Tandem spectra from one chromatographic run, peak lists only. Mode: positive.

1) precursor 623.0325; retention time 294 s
623.031 100
540.002 77
477.982 28
558.013 24
475.987 23
455.978 14
393.962 13
415.965 10
541.007 10
413.967 10
331.937 7
351.945 7
289.925 5
195.060 5
291.921 5
457.977 4
287.928 4
353.941 4

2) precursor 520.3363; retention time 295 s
184.043 100
104.063 13
520.333 10
313.258 8
185.046 7
124.960 7
146.945 7
195.058 6
459.242 5
86.048 4
160.043 3
518.318 3
258.088 3
186.048 2
517.260 2
502.327 1
176.031 1
314.260 1
337.259 1
503.333 1

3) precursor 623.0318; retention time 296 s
623.032 100
540.003 78
558.014 27
477.983 27
475.987 19
393.962 15
455.978 12
415.962 10
195.059 8
541.004 8
351.947 6
413.965 6
331.937 6
289.923 5
478.976 4
291.920 4
559.013 4

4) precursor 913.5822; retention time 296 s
913.581 100
479.353 18
366.262 13
320.143 10
592.447 9
480.354 7
195.060 5
253.170 4
477.303 3
800.492 3
593.441 2
594.450 2
576.382 2
910.525 2
911.592 2
367.267 2
479.308 2
433.231 2
911.417 2
319.154 2
182.087 2
225.169 2
295.186 1
911.474 1
254.172 1
321.148 1
364.244 1
499.282 1
476.330 1
438.288 1
394.267 1
587.274 1
910.332 1
910.430 1
910.477 1
199.153 1

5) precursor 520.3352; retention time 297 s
184.043 100
459.241 27
104.062 24
520.335 12
195.060 9
313.255 9
146.946 9
460.245 7
86.047 7
124.961 6
502.325 5
185.045 5
518.308 4
337.259 3
166.027 2
314.260 1
149.099 1
443.251 1
517.225 1
95.042 1
81.021 1
461.241 1
131.047 1
93.026 1
95.998 1
335.245 1
105.065 1

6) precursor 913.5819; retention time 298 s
913.582 100
366.264 17
479.353 16
320.145 12
253.170 10
592.445 8
480.359 5
800.495 5
225.169 3
593.444 3
254.173 2
496.333 2
295.184 2
367.266 2
518.320 2
433.241 2
459.242 2
434.241 2
911.579 2
801.506 2
338.266 1
182.086 1
321.148 1
195.060 1
477.305 1
481.356 1
577.387 1
197.173 1
478.322 1
911.379 1
910.568 1
120.039 1
802.497 1
155.046 1
296.185 1
337.257 1

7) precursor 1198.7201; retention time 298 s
1198.719 100
518.321 8
1195.692 7
666.426 5
1194.684 5
496.337 5
1196.684 4
779.504 3
576.372 3
478.311 3
86.048 2
184.044 2
395.265 2
497.335 2
519.324 2
892.605 2
665.423 2
1196.613 2
477.301 2
520.332 2
578.387 1
195.058 1
596.386 1
595.395 1
459.248 1
1127.663 1
667.432 1
615.377 1
481.235 1
424.302 1
1196.347 1
686.427 1
296.182 1
394.258 1
1195.498 1
285.104 1

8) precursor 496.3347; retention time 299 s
184.043 100
104.063 23
496.335 13
124.960 7
185.047 6
86.048 6
313.256 5
478.323 4
258.089 3
105.065 2
186.048 1
166.031 1

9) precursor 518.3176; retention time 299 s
459.241 100
104.063 32
184.042 30
460.244 24
146.944 23
313.258 18
518.319 11
86.049 9
195.059 8
105.066 4
461.250 4
124.960 3
314.262 3
185.046 2
415.216 2
516.288 2
515.236 1
516.208 1
164.962 1
104.948 1
515.285 1
163.004 1
147.948 1
337.254 1
174.025 1

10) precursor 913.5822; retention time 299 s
913.581 100
479.353 4
800.496 3
366.267 3
320.147 2
253.168 2
480.359 2
910.572 2
801.494 1
295.182 1
911.580 1
182.086 1
479.312 1
592.439 1
367.269 1
911.530 1
782.477 1
478.313 1
518.316 1
70.013 1
195.058 1
499.289 1
593.442 1
910.526 1
196.064 1
911.389 1
365.223 1
197.175 1
497.342 1
321.144 1
154.087 1
576.378 1
296.185 1
155.049 1
477.294 1
520.319 1

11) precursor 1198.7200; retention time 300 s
1198.720 100
1195.704 8
1194.692 4
1196.694 4
779.523 2
778.510 2
496.333 2
577.378 2
518.320 2
477.306 1
576.380 1
184.041 1
665.425 1
892.606 1
478.297 1
666.423 1
154.089 1
1127.679 1
296.181 1
295.174 1
394.257 1
780.520 1
104.062 1
182.085 1
410.291 1
497.328 1
1154.682 1
1034.627 1
1196.587 1

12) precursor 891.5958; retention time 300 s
477.301 100
295.184 66
182.087 50
576.372 42
478.301 26
394.258 24
647.413 16
577.373 14
296.188 12
648.414 12
183.090 12
154.088 12
195.057 10
760.504 9
267.186 7
395.264 6
282.158 6
254.128 5
459.234 4
367.252 4
889.517 4
284.181 4
353.209 4
578.366 3
366.260 3
479.309 3
889.427 3
297.183 3
518.315 3
184.094 3
520.325 3
137.021 3
496.343 3
888.410 3
265.134 2
104.058 2

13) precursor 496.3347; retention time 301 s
184.043 100
104.063 15
496.334 12
124.959 11
185.047 8
86.048 7
313.256 4
478.324 3
160.040 2
258.087 2
105.067 2
186.047 2
166.030 1
162.980 1
134.964 1

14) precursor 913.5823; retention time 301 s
913.583 100
800.501 4
479.356 3
195.058 3
320.140 3
909.554 3
911.544 2
478.301 2
366.263 2
801.501 2
496.330 2
911.478 2
477.296 2
544.333 2
576.391 2
497.346 1
782.477 1
395.259 1
518.328 1
480.352 1
910.510 1
225.171 1
754.492 1
911.631 1
802.505 1
593.452 1
911.374 1
433.224 1
295.182 1
520.310 1
456.257 1
146.945 1
249.101 1
439.307 1
911.313 1
910.429 1

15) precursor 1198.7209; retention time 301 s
1198.719 100
1195.693 9
1194.685 6
1196.690 4
577.373 3
295.183 2
665.418 2
667.429 2
394.256 2
195.054 2
495.304 2
666.422 2
184.042 2
496.314 1
779.505 1
583.342 1
544.340 1
522.350 1
320.143 1
893.617 1
1127.667 1
778.524 1
226.091 1

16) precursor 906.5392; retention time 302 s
906.540 100
249.139 13
320.145 9
477.301 7
475.322 7
588.412 6
576.372 5
362.231 5
295.183 4
195.058 3
394.254 3
479.356 3
250.141 3
647.410 3
182.085 2
366.258 2
433.237 2
903.497 2
496.325 2
592.439 2
582.313 2
663.406 1
363.221 1
437.190 1
313.134 1
296.187 1
476.325 1
575.265 1
478.311 1
589.429 1
577.380 1
319.158 1
546.340 1

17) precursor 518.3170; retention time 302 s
184.043 100
459.241 26
195.060 16
104.061 9
174.024 8
313.258 7
146.947 7
460.245 5
86.049 5
124.959 4
185.047 4
518.315 3
191.051 3
163.005 2
515.228 2
515.306 2
120.039 2
104.947 1
162.022 1
456.170 1
258.088 1
516.336 1
473.194 1
415.219 1
176.957 1
164.039 1
87.049 1
120.952 1

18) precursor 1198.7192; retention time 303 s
1198.724 100
1195.692 14
1196.693 9
1194.690 9
195.057 3
666.429 3
578.363 2
778.510 2
1194.526 2
577.366 2
665.426 2
1195.597 2
779.512 2
366.260 2

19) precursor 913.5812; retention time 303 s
913.581 100
195.060 13
366.260 8
479.357 8
320.145 6
910.522 6
911.583 6
800.500 5
182.088 5
367.262 4
249.130 4
592.431 4
910.598 3
321.151 3
911.433 3
911.493 3
173.101 3
518.315 3
171.092 3
593.440 3
789.262 3
471.153 3
489.258 3
368.274 3
433.234 3
146.945 3
221.137 3

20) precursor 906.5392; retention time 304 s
906.538 100
249.137 91
320.144 29
475.323 22
195.061 15
250.140 14
588.411 12
479.356 10
477.305 10
362.228 9
86.047 8
496.330 7
544.326 6
359.194 6
576.380 6
366.263 6
196.058 6
903.549 6
647.417 6
438.316 5
295.180 5
321.148 5
433.228 5
438.278 5
253.162 5
322.147 5
211.123 5
592.440 5
572.216 4
904.462 4
154.089 4
377.170 4

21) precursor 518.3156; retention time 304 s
184.043 100
104.063 19
459.243 11
195.059 9
124.960 6
86.049 5
176.038 5
185.046 4
313.259 3
504.343 3
258.090 3
460.241 3
193.066 3
518.316 3
174.024 3
146.947 2
163.007 2
516.297 2
134.970 2
515.240 2
263.191 1
105.067 1
277.205 1
178.096 1
109.056 1
173.067 1
258.124 1
339.253 1
445.288 1
282.059 1

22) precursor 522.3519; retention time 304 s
184.043 100
104.062 19
522.350 16
185.047 6
124.959 6
86.048 5
504.341 3
339.277 3
258.089 2
195.059 2
105.067 1
166.031 1
505.343 1

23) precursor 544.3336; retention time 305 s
485.259 100
146.945 29
486.263 24
104.062 21
544.334 16
339.275 15
340.279 6
487.266 6
86.048 5
461.201 4
195.058 3
164.960 2
541.326 2
441.231 2
176.961 2
123.075 2
542.330 2
134.963 2
105.064 1
541.279 1
392.118 1
541.443 1
126.016 1
464.144 1
235.053 1
515.255 1
542.282 1
243.106 1
96.988 1
204.055 1
222.948 1
430.253 1
137.016 1
160.043 1

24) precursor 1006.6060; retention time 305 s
1006.605 100
195.059 3
893.511 2
544.334 2
571.343 2
1004.588 2
182.088 1
184.045 1
104.064 1
457.204 1
894.527 1
519.339 1
1004.499 1
1003.460 1
545.345 1
155.044 1
438.287 1
688.462 1
756.276 1
1003.582 1
522.355 1
570.335 1
388.211 1
485.264 1
518.319 1
895.421 1
391.188 1
1002.563 1
487.298 1
989.576 1
336.156 1
479.302 1

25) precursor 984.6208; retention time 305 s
570.328 100
388.213 43
669.395 41
275.118 35
571.329 30
670.404 21
487.288 20
178.055 19
389.219 17
740.440 16
360.215 14
150.055 8
572.335 7
276.122 7
477.302 6
741.452 6
195.061 6
488.296 6
282.163 5
981.566 5
853.547 5
245.159 5
544.337 5
415.289 5
459.289 5
247.122 4
390.220 4
606.464 4
671.412 4
523.356 4
982.557 4
246.169 4
980.564 4
254.123 4
316.209 4
522.349 4

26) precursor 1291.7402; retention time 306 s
1291.746 100
544.331 12
518.318 8
522.353 7
790.520 6
677.406 6
747.231 6
134.960 6
496.331 5
523.361 5
583.347 5
461.193 5

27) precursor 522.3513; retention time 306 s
184.043 100
104.062 16
522.354 11
185.048 6
124.959 6
86.048 5
195.059 5
339.277 3
504.339 2
258.089 2
105.066 2
340.278 1
174.025 1
98.940 1
460.245 1
505.344 1

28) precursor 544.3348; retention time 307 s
485.256 100
486.259 29
461.200 28
146.946 28
104.063 26
544.336 23
339.275 21
195.057 15
86.049 12
541.280 9
542.243 8
483.237 8
542.303 8
340.280 5
441.230 5
541.186 5
134.966 5
541.450 5
317.185 5
191.046 5
174.021 4
267.070 4
160.984 4
125.053 4
245.059 4
444.206 4
327.119 4

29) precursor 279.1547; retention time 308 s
131.010 100
223.087 20
157.029 13
183.048 12
132.014 11
145.029 10
209.068 9
181.034 9
143.049 8
279.153 8
171.048 8
169.033 6
117.028 6
81.021 5
197.067 5
155.050 5
105.026 5
109.057 4
91.007 4
159.081 4
119.045 4
142.040 4
218.083 4
168.022 4
128.024 4
184.062 4
224.087 3
115.013 3
133.063 3
129.031 3
156.022 3
170.075 3
93.023 3
95.040 3
95.004 3
195.059 3

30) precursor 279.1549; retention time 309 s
147.081 100
131.009 78
105.025 49
183.049 30
133.026 28
119.045 21
133.061 21
173.064 17
117.027 17
121.025 16
223.087 16
147.048 15
109.057 14
169.033 13
209.068 12
145.030 11
199.080 11
81.020 10
159.048 10
157.032 10
91.007 10
185.064 10
171.046 9
158.034 8
145.064 8
79.002 8
195.044 8
103.010 8
277.153 8
235.123 7
171.081 7
182.069 7
129.029 7
155.053 6
83.039 6
159.082 6

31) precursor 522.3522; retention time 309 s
184.043 100
522.352 11
104.062 10
195.058 8
86.049 7
185.046 5
124.958 3
504.328 3
301.192 2
520.260 2
258.092 2
460.247 2
461.199 2
520.180 1
337.094 1
462.242 1
519.247 1
339.276 1
137.023 1
196.063 1
134.970 1
505.299 1
519.324 1
313.198 1
320.244 1

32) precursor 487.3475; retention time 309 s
160.042 100
195.059 24
161.045 10
469.329 9
470.339 6
451.325 6
148.039 5
485.187 5
325.205 5
485.245 5
120.040 4
485.278 4
213.082 4
313.056 4
471.323 3
120.947 3
173.078 3
403.232 3
424.311 3
160.986 3

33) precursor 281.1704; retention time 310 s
147.080 100
105.026 51
133.026 28
173.064 24
119.044 23
281.172 21
91.007 15
131.011 15
148.085 14
147.044 12
145.064 10
93.023 9
131.046 9
79.005 8
121.023 8
199.121 7
171.086 7
143.049 7
174.067 6
169.067 6
159.046 6
145.029 6
157.066 5
171.048 5
187.080 5
167.056 5
185.065 5
95.039 5
109.057 4
187.116 4
181.071 4
157.030 4
133.063 4
129.033 4
263.162 3
106.026 3

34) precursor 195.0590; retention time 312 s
138.028 100
195.059 28
110.028 24
123.002 13
139.031 6
83.011 6
108.996 4
68.992 2
111.012 1
111.030 1

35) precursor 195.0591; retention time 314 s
138.029 100
195.059 31
110.028 26
123.002 13
83.011 7
139.032 6
108.996 4
68.992 2
111.013 2
111.031 1

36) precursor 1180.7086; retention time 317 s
1180.708 100
195.059 8
758.444 5
395.265 4
390.228 4
1176.639 4
577.382 4
1058.571 4

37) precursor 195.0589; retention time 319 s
138.028 100
195.059 28
110.028 23
123.002 13
83.011 6
139.031 6
108.996 4
111.012 1
68.991 1
111.031 1

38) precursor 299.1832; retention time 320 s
145.064 100
225.138 87
169.068 46
119.044 45
299.184 42
197.104 35
105.026 35
191.076 30
183.085 28
163.078 25
107.041 25
243.116 19
253.175 18
134.966 18
131.047 18
93.022 14
271.150 12
155.050 11
226.142 11
282.257 11
254.178 11
125.054 9
211.117 9
159.085 9
205.093 8
91.006 8
95.037 7
98.928 7
143.047 7
107.005 7
196.095 7
157.063 7
151.078 6
117.029 6
210.111 6
244.120 6

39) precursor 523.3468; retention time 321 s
184.043 100
523.351 35
437.195 25
438.198 23
520.260 20
195.058 16
134.963 10
160.986 8
104.060 7
521.256 7
124.959 5
86.047 5
520.336 4
120.945 4
502.296 4

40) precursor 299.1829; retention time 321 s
145.065 100
169.069 58
225.138 58
299.182 43
105.025 37
119.044 35
191.077 31
197.106 28
253.172 26
107.040 22
131.046 17
226.142 16
183.085 16
159.082 13
163.079 12
243.115 12
133.064 12
93.023 11
170.071 10
134.964 9
157.067 9
211.120 9
143.049 8
192.082 8
147.081 8
146.067 8
155.051 7
198.107 7
195.088 6
106.030 6
121.061 6
217.092 6
117.029 6
282.261 6
91.006 5
171.087 5

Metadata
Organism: Pseudomonas fluorescens
Instrument: impact HD
Material: ground coffee culture extract
Time: day 1
Extract: 50% methanol in water
Project: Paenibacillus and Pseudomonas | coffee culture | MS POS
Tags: Coffee, Microbial culture
Accession: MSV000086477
